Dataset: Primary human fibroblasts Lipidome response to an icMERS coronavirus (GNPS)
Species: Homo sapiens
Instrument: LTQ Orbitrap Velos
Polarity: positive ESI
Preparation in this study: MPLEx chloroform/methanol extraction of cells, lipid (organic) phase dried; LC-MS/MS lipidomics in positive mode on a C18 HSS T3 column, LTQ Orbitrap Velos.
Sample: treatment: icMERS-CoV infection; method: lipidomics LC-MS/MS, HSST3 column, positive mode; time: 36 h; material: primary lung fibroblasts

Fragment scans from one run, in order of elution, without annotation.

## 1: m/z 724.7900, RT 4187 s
361.366; 3.0
364.320; 10.2
688.929; 11.0
689.860; 19.9
706.126; 6.9
706.920; 100.0
707.851; 10.0

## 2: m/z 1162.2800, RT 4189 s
268.299; 4.2
296.330; 7.4
297.334; 5.6
324.361; 7.3
325.364; 5.4
352.392; 3.7
353.396; 3.6
562.627; 3.5
563.629; 5.3
580.637; 49.1
581.640; 100.0
582.643; 50.0

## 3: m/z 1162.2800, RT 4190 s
580.890; 53.2
581.761; 100.0
582.654; 46.8

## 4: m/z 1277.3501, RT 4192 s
281.103; 38.3
282.010; 7.1
283.078; 6.8
325.056; 17.8
326.078; 6.8
327.109; 11.6
341.109; 24.5
342.162; 15.3
343.129; 8.9
355.087; 98.5
356.156; 47.5
357.068; 18.2
429.090; 100.0
430.117; 63.1
431.103; 30.6
503.195; 53.3
504.271; 26.2
505.212; 22.6
577.202; 17.4
668.609; 8.2
669.876; 12.4
697.817; 6.8
1023.360; 7.4
1190.813; 7.3
1244.934; 11.4
1245.610; 20.0
1260.340; 33.4
1261.324; 10.4

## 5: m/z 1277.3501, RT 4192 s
267.105; 5.9
281.072; 35.7
282.132; 10.4
324.941; 5.7
325.952; 6.8
327.062; 7.5
340.988; 36.7
342.082; 11.2
355.079; 80.5
356.045; 33.1
369.233; 7.7
415.074; 9.1
416.201; 5.7
429.151; 100.0
430.138; 37.8
503.141; 47.9
504.204; 34.5
650.548; 4.0
652.452; 12.7
653.662; 6.2
666.571; 4.4
672.647; 6.8
695.590; 5.3
1022.506; 6.1
1242.343; 5.8
1243.810; 14.2
1259.355; 12.0
1260.489; 8.6

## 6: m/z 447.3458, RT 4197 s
85.108; 15.4
99.112; 12.0
141.118; 65.9
149.057; 6.1
289.221; 100.0
307.215; 33.1
429.425; 4.7
431.291; 9.4

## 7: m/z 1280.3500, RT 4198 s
281.050; 51.0
282.197; 44.8
341.057; 47.0
342.011; 56.9
343.087; 31.9
355.190; 86.0
356.144; 74.4
357.169; 100.0
429.083; 89.0
430.185; 89.7
431.146; 58.9
432.193; 37.6
503.312; 44.6
504.221; 51.8
505.223; 72.9
506.207; 40.4
654.464; 23.4
655.421; 27.8
669.682; 25.4
670.731; 20.8
697.690; 76.0
719.704; 20.9
1024.976; 22.1
1191.975; 25.9
1245.601; 23.3
1246.511; 23.6
1247.387; 24.3
1262.427; 57.1

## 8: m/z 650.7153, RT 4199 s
295.365; 16.3
300.307; 4.4
310.342; 16.3
323.350; 16.4
356.390; 5.7
368.348; 3.9
398.464; 4.5
632.020; 3.6
632.940; 29.4
633.758; 100.0

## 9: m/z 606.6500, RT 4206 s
284.324; 6.8
533.774; 8.6
587.806; 7.6
588.801; 100.0
589.752; 8.0

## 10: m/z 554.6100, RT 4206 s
282.315; 3.1
283.319; 3.9
296.331; 73.7
297.334; 100.0
298.338; 15.7
300.326; 8.9
301.329; 12.3
325.366; 3.1
535.600; 37.0
536.604; 14.5
554.614; 97.1

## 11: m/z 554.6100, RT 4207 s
535.894; 100.0
536.803; 5.7

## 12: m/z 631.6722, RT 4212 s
151.097; 7.3
165.113; 4.4
193.189; 5.9
207.207; 3.6
309.338; 5.0
323.296; 5.5
337.386; 6.3
365.440; 7.9
379.426; 10.7
390.472; 4.2
391.454; 4.3
393.400; 10.3
407.486; 7.8
463.539; 10.4
477.567; 11.0
491.706; 8.6
505.602; 8.9
519.627; 9.6
529.735; 4.2
533.695; 7.2
547.696; 11.4
561.753; 7.7
573.594; 4.5
575.614; 10.1
595.630; 4.7
612.937; 4.0
613.749; 100.0
614.752; 10.0

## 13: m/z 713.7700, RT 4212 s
109.101; 3.6
132.138; 17.7
133.141; 5.2
580.639; 6.5
581.641; 41.0
582.644; 100.0
695.728; 6.0

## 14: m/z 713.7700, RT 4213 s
580.878; 15.9
581.805; 86.5
582.748; 100.0
695.844; 5.1

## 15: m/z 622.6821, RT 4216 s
267.318; 39.1
301.185; 5.8
323.388; 38.5
340.404; 4.2
357.306; 7.3
370.450; 5.2
384.464; 7.3
534.710; 6.8
552.731; 9.2
562.820; 9.3
576.804; 4.2
578.897; 8.7
590.835; 7.4
592.862; 10.0
604.767; 100.0
605.756; 55.7

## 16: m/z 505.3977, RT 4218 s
125.133; 3.7
151.168; 3.2
193.212; 3.9
253.215; 9.7
265.307; 3.5
281.207; 7.6
283.127; 10.7
297.298; 4.2
323.333; 3.1
327.266; 3.1
343.215; 5.2
357.340; 3.1
361.400; 3.8
387.433; 4.2
393.463; 7.1
417.203; 13.3
431.434; 5.5
445.481; 9.6
447.497; 13.5
449.503; 5.0
459.522; 6.3
487.530; 100.0
488.467; 14.6
497.101; 5.7

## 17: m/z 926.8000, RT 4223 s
577.648; 12.0
578.650; 28.6
579.634; 24.4
604.664; 5.5
605.669; 5.1
625.650; 7.7
626.658; 19.7
627.649; 20.1
651.655; 4.5
652.658; 16.1
653.656; 17.7
891.909; 5.7
908.175; 3.3
909.094; 28.0
909.935; 100.0
910.602; 3.6

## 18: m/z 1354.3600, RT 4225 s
283.059; 17.7
326.106; 15.9
329.116; 21.3
341.140; 48.1
342.073; 35.2
343.154; 17.2
355.189; 66.8
356.185; 100.0
357.105; 55.6
358.123; 24.4
429.118; 80.9
430.220; 45.5
431.191; 79.3
432.181; 35.4
503.272; 23.6
505.102; 29.0
506.326; 17.0
726.771; 19.0
747.874; 21.8
751.019; 14.9
752.367; 22.3
1184.628; 18.4
1294.431; 16.3
1312.515; 19.8
1320.507; 29.3
1321.369; 16.3
1336.317; 22.1
1354.340; 29.2

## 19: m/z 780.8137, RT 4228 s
184.070; 12.3
389.335; 10.7
392.444; 38.8
420.418; 12.8
509.565; 10.0
535.545; 8.5
545.738; 6.0
639.696; 20.9
655.928; 6.3
673.829; 7.7
692.870; 15.1
697.915; 11.4
709.916; 8.1
711.954; 7.8
715.848; 19.6
717.844; 7.2
720.930; 15.2
721.622; 29.4
722.815; 10.2
724.791; 17.3
727.956; 21.6
730.002; 7.5
731.972; 8.9
745.281; 16.6
745.954; 42.5
762.022; 14.1
762.859; 100.0
763.852; 43.0

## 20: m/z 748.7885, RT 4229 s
184.073; 100.0

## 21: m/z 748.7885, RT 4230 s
184.037; 9.1
364.326; 6.8
385.402; 3.1
607.734; 3.0
674.930; 6.5
695.841; 11.4
712.949; 3.8
713.886; 100.0
714.816; 3.0
730.213; 4.8
730.954; 19.0
731.900; 33.2

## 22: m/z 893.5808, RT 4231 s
340.032; 10.3
519.603; 100.0
580.771; 6.7
833.803; 3.3
875.197; 13.3
876.024; 21.9
876.709; 12.2

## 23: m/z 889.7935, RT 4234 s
313.334; 6.4
549.595; 6.2
565.618; 10.5
566.586; 13.2
567.693; 9.5
568.661; 6.3
577.655; 11.1
578.701; 6.9
589.771; 9.0
590.764; 11.6
602.687; 10.8
603.739; 7.2
604.735; 6.8
605.684; 6.3
615.780; 7.5
618.753; 6.6
633.714; 11.0
813.218; 6.4
829.744; 21.3
830.924; 10.2
831.878; 10.9
853.946; 8.2
855.054; 12.6
856.621; 6.3
857.995; 11.4
871.001; 12.4
871.952; 78.9
872.919; 100.0

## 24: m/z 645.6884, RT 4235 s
151.129; 5.3
165.147; 7.0
179.143; 3.8
207.237; 4.6
267.301; 4.3
281.323; 5.5
295.332; 6.1
309.376; 6.6
323.401; 6.6
379.457; 11.7
407.497; 13.2
421.493; 11.5
435.532; 11.8
449.543; 14.7
491.567; 12.9
505.655; 14.8
519.664; 13.0
533.645; 13.0
543.768; 3.2
547.682; 15.2
561.723; 14.5
571.846; 3.3
575.755; 11.9
587.672; 6.8
589.735; 14.9
627.039; 5.0
627.836; 100.0
628.759; 8.1

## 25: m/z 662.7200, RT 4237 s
284.334; 60.9
340.398; 100.0
356.442; 28.2
627.708; 5.8
644.812; 23.9
645.806; 38.6

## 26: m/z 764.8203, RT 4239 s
184.028; 3.5
579.677; 3.6
623.710; 23.0
689.108; 4.5
689.974; 6.7
701.880; 4.0
706.929; 3.2
708.844; 3.1
711.879; 15.1
729.055; 4.4
729.904; 45.6
746.889; 87.7
747.887; 100.0

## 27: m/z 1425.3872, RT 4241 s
325.056; 13.1
326.026; 9.1
327.051; 4.3
341.010; 50.2
342.084; 19.8
342.995; 7.0
355.049; 78.6
356.146; 27.0
357.144; 20.0
369.139; 4.9
415.108; 8.8
416.000; 5.3
429.148; 100.0
430.094; 40.1
431.079; 29.3
503.135; 43.9
504.167; 21.4
505.157; 26.5
652.304; 4.4
821.764; 4.2
849.701; 5.6
851.427; 8.8
1169.631; 5.3
1187.496; 6.4
1366.216; 6.3
1392.920; 15.8
1393.704; 15.0
1408.376; 13.1

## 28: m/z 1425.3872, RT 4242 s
325.094; 10.4
327.081; 10.0
341.062; 39.1
342.148; 6.4
342.824; 4.4
355.154; 63.7
356.220; 16.4
359.103; 3.3
401.068; 3.3
415.176; 10.3
429.213; 100.0
430.223; 46.8
503.243; 34.1
504.246; 26.5
577.375; 5.3
726.217; 5.8
776.005; 3.9
822.938; 4.3
850.189; 6.0
850.945; 3.6
947.818; 3.0
1170.673; 6.9
1186.381; 4.8
1365.386; 7.4
1389.530; 7.3
1392.359; 10.0
1407.072; 4.7
1407.822; 4.7

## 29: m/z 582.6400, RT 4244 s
563.894; 100.0
564.824; 6.1

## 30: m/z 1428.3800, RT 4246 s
325.040; 18.2
326.146; 12.3
327.070; 13.4
341.054; 45.3
342.066; 54.6
343.047; 52.1
355.138; 85.4
356.124; 37.1
357.113; 34.3
359.090; 9.3
369.058; 12.2
416.181; 10.2
429.092; 85.4
430.148; 82.5
431.193; 100.0
432.372; 34.0
503.217; 24.8
504.211; 25.6
505.188; 51.0
506.242; 13.5
577.417; 10.8
802.019; 13.4
817.763; 9.5
851.666; 12.2
1058.149; 11.8
1172.461; 9.8
1395.333; 12.7
1410.672; 11.9

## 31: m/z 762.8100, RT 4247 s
184.073; 100.0
185.076; 10.3
186.077; 3.7

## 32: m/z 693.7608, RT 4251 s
675.238; 9.9
676.667; 100.0

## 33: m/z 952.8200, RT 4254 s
577.662; 7.5
603.670; 20.0
605.743; 22.8
606.702; 45.2
607.678; 29.9
625.660; 3.5
629.691; 4.7
631.666; 3.0
650.664; 4.8
651.668; 7.2
652.692; 4.5
653.658; 34.5
655.681; 3.0
679.686; 8.3
681.707; 3.1
917.941; 6.7
935.196; 15.4
935.955; 100.0

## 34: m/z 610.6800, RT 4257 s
296.555; 8.3
297.632; 8.5
352.635; 9.2
353.625; 12.3
592.042; 100.0

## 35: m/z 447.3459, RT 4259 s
85.112; 11.0
99.096; 12.2
141.106; 62.9
149.080; 4.7
289.127; 100.0
307.198; 30.8
429.433; 3.3
431.099; 7.5

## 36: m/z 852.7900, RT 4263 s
549.715; 3.1
550.666; 9.4
551.696; 29.0
552.668; 61.5
553.605; 57.7
577.680; 23.3
578.679; 87.2
579.612; 100.0
580.583; 8.1
581.609; 7.3
606.648; 4.5
607.667; 7.5
835.901; 16.9

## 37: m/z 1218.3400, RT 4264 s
608.668; 46.7
609.672; 100.0
610.675; 49.9

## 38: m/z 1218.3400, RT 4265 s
608.864; 49.0
609.805; 100.0
610.751; 46.3

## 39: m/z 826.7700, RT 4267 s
523.568; 4.0
524.591; 14.0
525.590; 12.8
551.689; 26.9
552.655; 89.4
553.575; 100.0
580.643; 10.0
581.633; 12.1

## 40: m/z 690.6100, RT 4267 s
106.885; 54.7
106.971; 39.9
109.101; 78.9
111.117; 56.3
123.118; 45.3
125.131; 40.1
176.994; 37.2
184.074; 97.6
224.031; 49.2
279.147; 38.2
284.294; 100.0
306.704; 48.0
328.353; 46.3
560.566; 43.8

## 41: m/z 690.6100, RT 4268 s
369.388; 43.7
370.392; 100.0
371.408; 73.4
549.593; 4.3
630.575; 3.5
631.877; 3.5
632.840; 5.7
633.651; 3.7
655.086; 4.0
655.846; 3.8
661.917; 5.9
671.820; 5.1
672.822; 58.8
673.776; 78.7

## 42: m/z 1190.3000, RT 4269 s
296.330; 3.6
580.637; 47.6
581.640; 98.1
582.643; 44.2
608.667; 47.7
609.671; 100.0
610.674; 49.6

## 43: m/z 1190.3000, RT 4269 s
580.814; 49.7
581.781; 96.0
582.769; 44.6
608.866; 48.4
609.811; 100.0
610.783; 54.6

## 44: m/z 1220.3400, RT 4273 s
296.330; 7.5
297.334; 10.0
298.337; 5.5
352.393; 6.3
353.396; 9.9
354.399; 5.7
591.661; 4.6
592.665; 7.1
593.667; 4.9
608.668; 15.0
609.671; 66.6
610.675; 100.0
611.678; 63.8
612.681; 15.8

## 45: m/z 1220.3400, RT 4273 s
608.849; 17.4
609.870; 69.2
610.825; 100.0
611.780; 71.3
612.767; 17.2

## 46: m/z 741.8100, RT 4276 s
132.138; 17.2
133.141; 5.5
608.669; 4.8
609.672; 35.4
610.675; 100.0

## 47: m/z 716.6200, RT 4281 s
369.372; 52.9
370.397; 100.0
371.379; 74.6
392.462; 4.4
448.438; 4.4
518.669; 3.0
575.630; 11.1
603.826; 3.0
656.760; 4.3
674.742; 4.2
681.747; 3.4
697.890; 25.3
698.852; 31.7
699.749; 49.5

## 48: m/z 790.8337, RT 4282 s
184.073; 100.0
185.076; 13.2
186.077; 5.8
716.799; 3.7

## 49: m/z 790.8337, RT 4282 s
184.086; 5.4
605.696; 25.1
649.714; 3.7
716.982; 4.9
737.945; 9.8
755.936; 100.0
772.166; 3.4
773.054; 19.3
773.960; 28.5

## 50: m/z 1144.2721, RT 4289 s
536.765; 31.6
608.962; 35.5
613.857; 9.4
639.407; 15.3
787.993; 12.3
813.998; 9.0
852.241; 10.7
861.669; 9.8
890.637; 10.0
891.807; 73.6
892.867; 95.8
898.233; 15.2
956.913; 10.1
996.101; 15.1
1000.173; 11.4
1046.142; 9.0
1056.284; 10.6
1084.016; 22.2
1085.915; 18.7
1097.228; 9.2
1108.512; 16.1
1109.180; 15.8
1110.335; 9.6
1112.363; 30.2
1114.455; 11.8
1115.233; 13.0
1126.286; 100.0
1127.249; 50.5

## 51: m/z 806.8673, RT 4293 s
125.000; 5.0
184.073; 100.0
185.077; 8.1
437.144; 33.3
438.147; 29.8
534.594; 7.5
537.608; 5.4
640.668; 9.4
788.857; 7.1
